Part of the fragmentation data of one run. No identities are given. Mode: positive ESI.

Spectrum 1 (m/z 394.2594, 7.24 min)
- BIG PEAKS (above 25% of base peak): 394.2614
- SMALL PEAKS (below 5%): 392.2738 392.2505 392.0481 373.6843 353.2637 335.2941 329.2899 301.1077 296.6863 285.1685 267.1634 265.1561 249.1110 209.0941 199.1232 181.1262 177.1157 168.1026 154.0616 133.0867 80.0535

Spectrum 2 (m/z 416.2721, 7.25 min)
- BIG PEAKS (above 25% of base peak): 416.2733
- SMALL PEAKS (below 5%): 414.2929 414.2240 413.7583 351.2783 339.2856 311.2976 307.2865 307.1819 239.1677 213.0468 189.1278 167.0953 155.0989 151.1337 150.1249 133.0859 132.0908 111.0404 102.0666 91.0811 85.1026

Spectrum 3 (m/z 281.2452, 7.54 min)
- BIG PEAKS (above 25% of base peak): 281.2430 264.2377 263.2802 263.2386 245.2288 221.2233 197.1525 189.1549 185.1611 184.8363 181.1569 179.1402 161.1300 155.1061 151.1150 149.1310 133.0992 119.0863 111.1188 97.0993 95.0854 83.0841

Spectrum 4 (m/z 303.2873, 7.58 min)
- BIG PEAKS (above 25% of base peak): 107.0701 89.0591
- MID-SIZE PEAKS (5-25%): 289.2200 272.1568 265.1532 260.9313 255.2211 245.1388 207.1707 197.2240 141.1638 129.0956 127.1489 113.1339 109.0757 108.0689 90.0622 86.1062 85.0985 84.0903 83.0859
- SMALL PEAKS (below 5%): 257.9340

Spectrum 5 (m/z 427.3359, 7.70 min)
- BIG PEAKS (above 25% of base peak): 427.3378
- MID-SIZE PEAKS (5-25%): 425.2857 325.3259
- SMALL PEAKS (below 5%): 425.3453 411.3209 409.3776 404.3036 387.2713 379.2529 376.6567 368.2911 354.2575 348.2411 322.3033 300.2866 270.1968 211.0934 171.0833 146.0994 139.1454 137.1337 85.0989

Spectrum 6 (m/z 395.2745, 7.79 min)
- BIG PEAKS (above 25% of base peak): 395.2777
- MID-SIZE PEAKS (5-25%): 393.2990 229.1810
- SMALL PEAKS (below 5%): 393.2138 378.3468 377.3492 367.1923 343.2087 329.2218 328.0637 325.2089 313.2709 261.1371 202.1484 199.1826 198.1828 189.0075 173.0126 147.1116 143.9383 109.0965 107.0894

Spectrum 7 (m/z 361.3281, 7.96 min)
- BIG PEAKS (above 25% of base peak): 344.2307 342.3111 342.2801 341.3073 339.2273 337.1958 268.2669 240.2278 151.0970 151.0726 142.1690 141.1613 139.1548 134.0861 133.0840 127.1470 125.0952 110.1049 109.1048 107.0702 103.0704 89.0603

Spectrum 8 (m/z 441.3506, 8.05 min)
- BIG PEAKS (above 25% of base peak): 441.3511
- MID-SIZE PEAKS (5-25%): 439.3345 439.3058 425.3235 90.9825
- SMALL PEAKS (below 5%): 409.3539 383.3027 382.2966 366.3691 327.7070 283.2269 267.0331 227.1889 187.0890 183.1060 181.1266 167.0646 158.0723 151.0947 121.0592 113.0905 95.0866

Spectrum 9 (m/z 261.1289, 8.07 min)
- BIG PEAKS (above 25% of base peak): 261.1300
- MID-SIZE PEAKS (5-25%): 226.1461
- SMALL PEAKS (below 5%): 256.0612 255.8829 245.1513 222.1830 212.2402 203.1456 155.0764

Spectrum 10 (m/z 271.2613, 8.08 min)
- BIG PEAKS (above 25% of base peak): 269.2491 227.1678 215.0765 201.1761 196.1773 195.1695 191.9989 189.9984 187.9828 177.9770 153.1221 115.9679 109.0997 101.0598 97.0994 95.0854 89.0564 81.9451
- MID-SIZE PEAKS (5-25%): 179.1818

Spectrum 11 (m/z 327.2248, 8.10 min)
- BIG PEAKS (above 25% of base peak): 327.2265
- MID-SIZE PEAKS (5-25%): 325.2005 294.2339 289.1635 288.2494 288.2021 285.2884 284.2861 283.1899 279.7408 279.2417 274.1962 267.2542 266.2628 210.1865 201.1761 184.1982 175.0736 170.1008 140.1120 95.0904 85.1026

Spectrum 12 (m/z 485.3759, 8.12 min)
- BIG PEAKS (above 25% of base peak): 485.3811
- MID-SIZE PEAKS (5-25%): 483.5879 483.3599 483.3175 424.8143 185.1321 172.1131 171.0963 157.1078 157.0828 136.1195 81.0271
- SMALL PEAKS (below 5%): 427.3449 369.2735 345.2283 243.1756 231.1930 215.1436 215.1027 176.1338 173.1570 172.0244

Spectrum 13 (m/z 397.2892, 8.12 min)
- BIG PEAKS (above 25% of base peak): 397.2934
- MID-SIZE PEAKS (5-25%): 395.3752 353.2956 337.2725 324.3109 299.2701 243.2199 214.2512 188.0319 185.1312 151.1460 147.1188 134.1045 131.0863 98.1046 97.0998
- SMALL PEAKS (below 5%): 395.2196 339.2698 329.3156 327.2355 206.1949 159.1173

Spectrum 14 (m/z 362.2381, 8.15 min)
- BIG PEAKS (above 25% of base peak): 362.2429
- MID-SIZE PEAKS (5-25%): 360.3525 343.3086 342.3064 336.8601 331.1968 315.2258 265.2508 226.9531 167.0415 158.9635 151.0924 149.1367 149.0250 133.0834 111.1161 99.1146 95.0827 90.9769
- SMALL PEAKS (below 5%): 359.2426 322.3432 267.3293

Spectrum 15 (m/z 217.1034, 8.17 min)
- BIG PEAKS (above 25% of base peak): 217.1024
- SMALL PEAKS (below 5%): 194.1336

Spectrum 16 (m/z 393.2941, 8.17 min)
- BIG PEAKS (above 25% of base peak): 393.2983 391.3197
- MID-SIZE PEAKS (5-25%): 391.2774 361.1759 353.2865 353.2451 351.2607 349.2669 346.2199 336.3045 328.2328 327.2232 299.1771 295.2348 281.1714 150.1176 150.0371 149.0213 136.0869 135.1135 109.0985 81.0647

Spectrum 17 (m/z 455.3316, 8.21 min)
- BIG PEAKS (above 25% of base peak): 455.3349
- MID-SIZE PEAKS (5-25%): 453.3351 240.2433 240.1817 215.1466 142.0884
- SMALL PEAKS (below 5%): 453.5240 453.2509 448.7581 419.4946 385.3510 385.2806 377.3217 216.9193 205.1590 184.8958 159.1149 137.1335 137.1059 131.0705 107.9624 85.0659

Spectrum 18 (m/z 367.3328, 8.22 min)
- BIG PEAKS (above 25% of base peak): 365.2233 365.1315 301.2878 241.1970 213.1601 175.1737 163.1519 161.1296 160.1271 159.1237 157.1039 149.1336 147.1147 145.1017 143.0842 135.1160 133.1015 132.0864 106.0744 105.0695 96.0886 93.0712

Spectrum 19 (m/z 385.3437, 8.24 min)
- BIG PEAKS (above 25% of base peak): 383.3116 367.3293 338.3401
- MID-SIZE PEAKS (5-25%): 385.3419 383.3738 339.3506 325.2942 315.2342 304.3218 274.0483 219.2030 207.2168 206.2010 164.1144 159.1189 145.1003 140.1122 125.1332 122.0973 97.1054 97.0682 95.0827

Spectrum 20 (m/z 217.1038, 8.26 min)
- BIG PEAKS (above 25% of base peak): 217.1036
- MID-SIZE PEAKS (5-25%): 138.9131 80.9483
- SMALL PEAKS (below 5%): 90.9730

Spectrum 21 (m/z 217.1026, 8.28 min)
- BIG PEAKS (above 25% of base peak): 217.1047
- MID-SIZE PEAKS (5-25%): 175.1161 158.9615 90.9750 80.9466
- SMALL PEAKS (below 5%): 152.0653

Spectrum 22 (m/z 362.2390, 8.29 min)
- BIG PEAKS (above 25% of base peak): 362.2411
- MID-SIZE PEAKS (5-25%): 360.3604 360.3185 360.2910 334.2028 322.1648 251.1271 249.1096 227.9489 226.9519 149.0154 138.9967 90.9777
- SMALL PEAKS (below 5%): 360.1715 348.2643 305.1490 300.8015 243.1584 227.7506 158.9633 150.0229

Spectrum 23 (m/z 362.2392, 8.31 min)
- BIG PEAKS (above 25% of base peak): 362.2401
- MID-SIZE PEAKS (5-25%): 360.3251 358.7597 342.3282 322.2501 251.1268 232.9547 226.9519 219.0144 159.0020 158.9629 149.0195 90.9740
- SMALL PEAKS (below 5%): 357.2760 253.0986 123.1153 121.0965

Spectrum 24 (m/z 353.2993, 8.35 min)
- BIG PEAKS (above 25% of base peak): 353.3020
- MID-SIZE PEAKS (5-25%): 351.3402 351.2783 351.2038 333.1913 331.2995 326.3391 307.2607 296.2891 295.2725 287.1893 226.9458 216.9265 121.0657 101.0397 90.9748
- SMALL PEAKS (below 5%): 212.0082

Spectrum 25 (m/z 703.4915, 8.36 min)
- BIG PEAKS (above 25% of base peak): 703.4905 701.4178
- MID-SIZE PEAKS (5-25%): 701.5244 701.4856 700.6439 700.4535 700.0961 689.7449 686.9182 677.8273 670.4341 578.3112 560.3472 430.9160 370.2187 360.8773 313.2919 313.1932 302.2107 287.1556 277.1171 226.9496

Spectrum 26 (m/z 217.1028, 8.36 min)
- BIG PEAKS (above 25% of base peak): 217.1047
- MID-SIZE PEAKS (5-25%): 175.1078 151.1606 150.8305 90.9862 80.9456 78.9870

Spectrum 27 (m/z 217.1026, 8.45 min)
- BIG PEAKS (above 25% of base peak): 217.1032
- MID-SIZE PEAKS (5-25%): 131.0001 90.9732 80.9452

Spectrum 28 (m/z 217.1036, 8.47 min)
- BIG PEAKS (above 25% of base peak): 217.1055
- MID-SIZE PEAKS (5-25%): 206.1065 90.9730 80.9486

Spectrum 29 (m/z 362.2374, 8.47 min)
- BIG PEAKS (above 25% of base peak): 360.3523 360.1181 341.2502 321.1435 316.2370 295.1463 295.0847 290.2941 283.0494 276.9253 258.0909 226.9514 226.1043 158.9602 119.0856 90.9749
- MID-SIZE PEAKS (5-25%): 360.6811 358.1983 227.9605

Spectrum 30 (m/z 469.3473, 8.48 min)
- BIG PEAKS (above 25% of base peak): 469.3500
- SMALL PEAKS (below 5%): 467.3732 467.2972 466.3590 465.2056 433.3486 429.2650 424.3393 421.2741 411.3377 393.1414 382.8745 361.2674 330.2377 313.2959 272.2031 265.9092 241.1915 217.1130 212.1013 188.1386 157.0905

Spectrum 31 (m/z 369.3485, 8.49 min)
- BIG PEAKS (above 25% of base peak): 369.3507
- MID-SIZE PEAKS (5-25%): 351.3610 330.2449 329.2405 268.2607 257.2253 243.2141 229.1940 179.1776 165.1665 161.1304 159.1251 153.1617 136.1199 135.1175 134.1070 133.1025 129.0546 119.0835 111.1161 109.1028 101.0580

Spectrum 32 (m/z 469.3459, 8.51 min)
- BIG PEAKS (above 25% of base peak): 467.3684 467.3116 467.2530 466.3441 453.2516 449.3618 427.3787 427.3069 399.3098 350.3398 332.1829 329.1393 311.1439 299.1950 288.8517 285.1699 272.2886 245.1580 195.1198 151.1120 129.9861 90.9750

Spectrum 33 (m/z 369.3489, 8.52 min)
- BIG PEAKS (above 25% of base peak): 369.3507 367.3186 367.2864 175.1450 123.1162 101.0620
- MID-SIZE PEAKS (5-25%): 329.2414 301.1432 259.2467 239.2637 216.9226 179.1801 174.1272 147.1169 136.1221 135.1167 135.0028 127.1495 115.0447 113.1308 111.0490 109.0992

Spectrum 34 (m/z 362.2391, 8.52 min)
- BIG PEAKS (above 25% of base peak): 362.2409
- MID-SIZE PEAKS (5-25%): 319.2528 226.9506 158.9627
- SMALL PEAKS (below 5%): 360.3149 360.2205 359.0203 358.1573 294.9415 227.1772 225.7964 160.0630 159.9623 151.1340 90.9749

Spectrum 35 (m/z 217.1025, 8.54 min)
- BIG PEAKS (above 25% of base peak): 217.1056
- MID-SIZE PEAKS (5-25%): 90.9731 80.9518
- SMALL PEAKS (below 5%): 163.8826

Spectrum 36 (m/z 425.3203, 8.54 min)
- BIG PEAKS (above 25% of base peak): 425.3254
- MID-SIZE PEAKS (5-25%): 423.3249 356.2616
- SMALL PEAKS (below 5%): 408.3605 395.3507 391.3483 387.3192 379.3701 237.1168 226.9613 218.9204 217.1894 216.1846 209.0775 205.1992 204.9114 145.0816 143.0722 139.1058 136.1291 125.0576 97.0648

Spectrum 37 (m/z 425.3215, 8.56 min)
- BIG PEAKS (above 25% of base peak): 425.3242
- MID-SIZE PEAKS (5-25%): 423.3772 184.0477
- SMALL PEAKS (below 5%): 385.1960 385.1413 378.3017 360.3232 356.2602 330.3072 324.3373 322.3118 269.2207 242.1079 228.9479 201.1628 191.1787 175.1533 169.0440 145.0818 143.0871 143.0680 135.1164

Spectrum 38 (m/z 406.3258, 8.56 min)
- BIG PEAKS (above 25% of base peak): 406.3315 360.3237
- MID-SIZE PEAKS (5-25%): 404.2924 365.3615 362.3358 361.3372 339.1625 325.1766 274.0786 269.2207 217.2045 151.1148 149.1298 135.0008 93.0696 90.9771
- SMALL PEAKS (below 5%): 401.1581 391.0577 365.2740 360.9052 339.2761 270.9804

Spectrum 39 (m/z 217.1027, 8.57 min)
- BIG PEAKS (above 25% of base peak): 217.1047
- MID-SIZE PEAKS (5-25%): 176.0315 158.9548 158.9122 80.9441
- SMALL PEAKS (below 5%): 146.8829

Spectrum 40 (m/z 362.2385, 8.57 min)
- BIG PEAKS (above 25% of base peak): 362.2436
- MID-SIZE PEAKS (5-25%): 360.3473 360.2099 320.2998 302.1358 226.9524 158.9610
- SMALL PEAKS (below 5%): 346.2289 321.1695 320.6703 311.7100 297.2125 280.0581 230.0575 228.1025 228.0514 226.7609 164.0791 159.9626 151.0976 90.9761 80.9486

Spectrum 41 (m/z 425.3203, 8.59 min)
- BIG PEAKS (above 25% of base peak): 425.3221
- MID-SIZE PEAKS (5-25%): 423.7778 423.3723 423.3356 423.2881 423.1963 422.3246 367.2918 356.9115 356.2501 356.1750 355.2658 342.1959 323.2778 322.3039 242.8511 175.1528 121.0987 109.1008 107.9625 95.0847 85.0972

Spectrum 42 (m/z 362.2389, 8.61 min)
- BIG PEAKS (above 25% of base peak): 362.2403
- MID-SIZE PEAKS (5-25%): 309.7689 226.9515 176.9749 159.9696 158.9617
- SMALL PEAKS (below 5%): 228.2401 90.9771

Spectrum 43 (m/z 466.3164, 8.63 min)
- BIG PEAKS (above 25% of base peak): 466.3201
- MID-SIZE PEAKS (5-25%): 464.3506 463.3442 449.4001 423.3195 405.3098 329.2456 243.9412 109.1071 108.0867
- SMALL PEAKS (below 5%): 458.3975 446.3549 431.9209 411.2413 397.2289 321.3296 176.1105 171.0005 90.9751

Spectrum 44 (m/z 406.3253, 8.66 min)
- BIG PEAKS (above 25% of base peak): 406.3301 360.3222
- MID-SIZE PEAKS (5-25%): 404.3084 397.4586 367.1928 363.3207 362.3351 361.3204 347.2769 203.1828 200.9535 173.1358 141.0822 136.1151 135.0074 107.0834 95.0847
- SMALL PEAKS (below 5%): 217.1893

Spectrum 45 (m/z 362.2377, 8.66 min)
- BIG PEAKS (above 25% of base peak): 362.2419
- MID-SIZE PEAKS (5-25%): 360.3224 334.3118 251.0419 227.9557 226.9516 176.1447 158.9647 90.9771
- SMALL PEAKS (below 5%): 360.2318 294.9380 254.1956 244.9585 228.0539 211.7566 211.2529 209.9475 201.0551 159.1201 124.0735

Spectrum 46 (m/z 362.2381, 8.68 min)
- BIG PEAKS (above 25% of base peak): 362.2418 226.9505
- MID-SIZE PEAKS (5-25%): 360.3599 347.2210 343.2200 296.8721 291.1119 227.0540 217.0279 158.9682 117.0872 90.9765

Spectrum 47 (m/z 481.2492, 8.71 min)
- BIG PEAKS (above 25% of base peak): 414.2658 413.2632
- MID-SIZE PEAKS (5-25%): 479.3877 479.3811 479.3448 445.3413 440.3198 437.3607 415.2702 413.3662 410.7443 301.1423 300.7665 255.2244 243.1146 235.1591 226.9450 221.2348 189.0219 171.0028 121.1030 109.0986

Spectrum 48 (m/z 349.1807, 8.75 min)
- BIG PEAKS (above 25% of base peak): 349.1851
- MID-SIZE PEAKS (5-25%): 333.2027 259.0511 196.1691 184.1660
- SMALL PEAKS (below 5%): 346.2835 345.8022 322.9580 306.9522 289.2813 282.1462 282.0827 220.2119 198.1869 179.1846 159.0021

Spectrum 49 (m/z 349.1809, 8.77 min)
- BIG PEAKS (above 25% of base peak): 349.1832
- MID-SIZE PEAKS (5-25%): 347.3022 347.2354 283.1563 141.1339 125.0951 95.0845
- SMALL PEAKS (below 5%): 345.7795 322.3212 321.3233 305.1725 304.2658

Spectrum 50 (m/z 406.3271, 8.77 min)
- BIG PEAKS (above 25% of base peak): 406.3294 360.3233
- MID-SIZE PEAKS (5-25%): 404.3517 404.3221 404.2476 381.1001 374.3120 369.3652 365.2838 361.3299 339.1648 325.2685 293.1389 168.8363 163.1442 146.9981 142.9341
- SMALL PEAKS (below 5%): 267.0263

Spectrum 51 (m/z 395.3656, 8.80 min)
- BIG PEAKS (above 25% of base peak): 395.3619 393.2992 393.2091 145.0973
- MID-SIZE PEAKS (5-25%): 356.3553 343.3345 321.2543 315.3177 269.2233 226.9519 189.1610 185.1288 177.1657 160.1158 159.1153 133.0995 131.0820 111.1182 109.1008 95.0866 93.0626 81.0684

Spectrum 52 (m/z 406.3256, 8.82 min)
- BIG PEAKS (above 25% of base peak): 406.3307 362.3317
- MID-SIZE PEAKS (5-25%): 404.3148 401.1975 363.1618 361.3322 361.2679 360.3255 356.3745 301.0709 166.9801 113.1373
- SMALL PEAKS (below 5%): 304.0620

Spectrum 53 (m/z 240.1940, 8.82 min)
- BIG PEAKS (above 25% of base peak): 240.1952 186.0374
- MID-SIZE PEAKS (5-25%): 222.1807 215.7694 200.0153 187.0676 181.1575 155.9603 152.1095 125.0866 123.1178 121.0989

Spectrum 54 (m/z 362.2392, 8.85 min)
- BIG PEAKS (above 25% of base peak): 362.2415 226.9534 158.9633
- MID-SIZE PEAKS (5-25%): 360.3188 359.2878 294.9344 236.9296 176.9749 159.9596 149.0249 129.8816 121.0987 91.0526 90.9759
- SMALL PEAKS (below 5%): 360.0502 358.3932 241.1544 161.0034 98.1224 91.0984

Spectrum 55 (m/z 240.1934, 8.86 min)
- BIG PEAKS (above 25% of base peak): 240.1961
- MID-SIZE PEAKS (5-25%): 222.7977 222.1892 199.1209 181.1553 163.1088 158.9582 152.1058 125.0975 123.1176
- SMALL PEAKS (below 5%): 97.0646

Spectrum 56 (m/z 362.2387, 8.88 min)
- BIG PEAKS (above 25% of base peak): 362.2419 360.3254 226.9523
- MID-SIZE PEAKS (5-25%): 360.2231 348.1071 335.2940 297.2350 227.9510 161.1495 158.9635 90.9751
- SMALL PEAKS (below 5%): 305.7879 267.9146 227.1974 227.0055

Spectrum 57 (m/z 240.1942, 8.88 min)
- BIG PEAKS (above 25% of base peak): 240.1962 181.1587 125.0994
- MID-SIZE PEAKS (5-25%): 223.1776 222.0877 196.1825 141.1313 112.0913 97.0958 96.0806 90.9766 85.1007

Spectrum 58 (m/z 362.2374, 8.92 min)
- BIG PEAKS (above 25% of base peak): 360.3646 360.3192 226.9516 158.9646 90.9748
- MID-SIZE PEAKS (5-25%): 360.3278 346.1806 316.8646 306.9041 306.8169 306.1654 295.3215 292.9356 292.0132 230.0574 227.9552 226.9916 159.9650 135.9227
- SMALL PEAKS (below 5%): 298.2323 284.0623 227.2046

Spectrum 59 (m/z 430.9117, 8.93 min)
- BIG PEAKS (above 25% of base peak): 226.9508 158.9630
- MID-SIZE PEAKS (5-25%): 429.4019 429.3607 429.3304 429.2991 428.3015 411.3386 388.3623 383.2882 365.2852 363.2455 362.9838 315.2724 294.9385 262.2165 253.2007 160.9609 151.1441 150.1279 90.9781 90.1267

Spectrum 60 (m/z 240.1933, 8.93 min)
- BIG PEAKS (above 25% of base peak): 182.1558 181.1550 128.1097 125.0956 97.0982
- MID-SIZE PEAKS (5-25%): 192.9715

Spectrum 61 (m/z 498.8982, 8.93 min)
- BIG PEAKS (above 25% of base peak): 226.9495
- MID-SIZE PEAKS (5-25%): 497.3840 496.8130 496.2941 495.8420 467.3081 399.2826 369.2672 364.9278 363.9171 363.8754 362.9272 322.2509 298.2255 295.1026 294.9301 242.1295 227.9672 184.8856 158.9621 112.9532 90.9762

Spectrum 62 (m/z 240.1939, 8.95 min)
- BIG PEAKS (above 25% of base peak): 240.1969
- MID-SIZE PEAKS (5-25%): 222.1872 181.1537 178.0040 133.0881 125.1289 109.0968 91.9802 90.9789

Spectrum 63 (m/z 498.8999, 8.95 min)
- BIG PEAKS (above 25% of base peak): 497.3745 496.3248 362.9359 228.9680 227.9567 226.9527 158.9641
- MID-SIZE PEAKS (5-25%): 497.2519 496.3647 465.8031 456.2355 455.3644 441.2817 431.1768 430.9131 429.3023 413.3387 366.2441 331.2298 294.9377 159.9621 90.9762

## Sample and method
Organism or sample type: Homo sapiens
MS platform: maXis
Run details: time: 4 months after first collection (Time2); material: hand skin swab; extract: ethanol-water (1:1); method: maXis Impact, ESI positive
Project: Trace detection 10 volunteers 4 months later Time2
MassIVE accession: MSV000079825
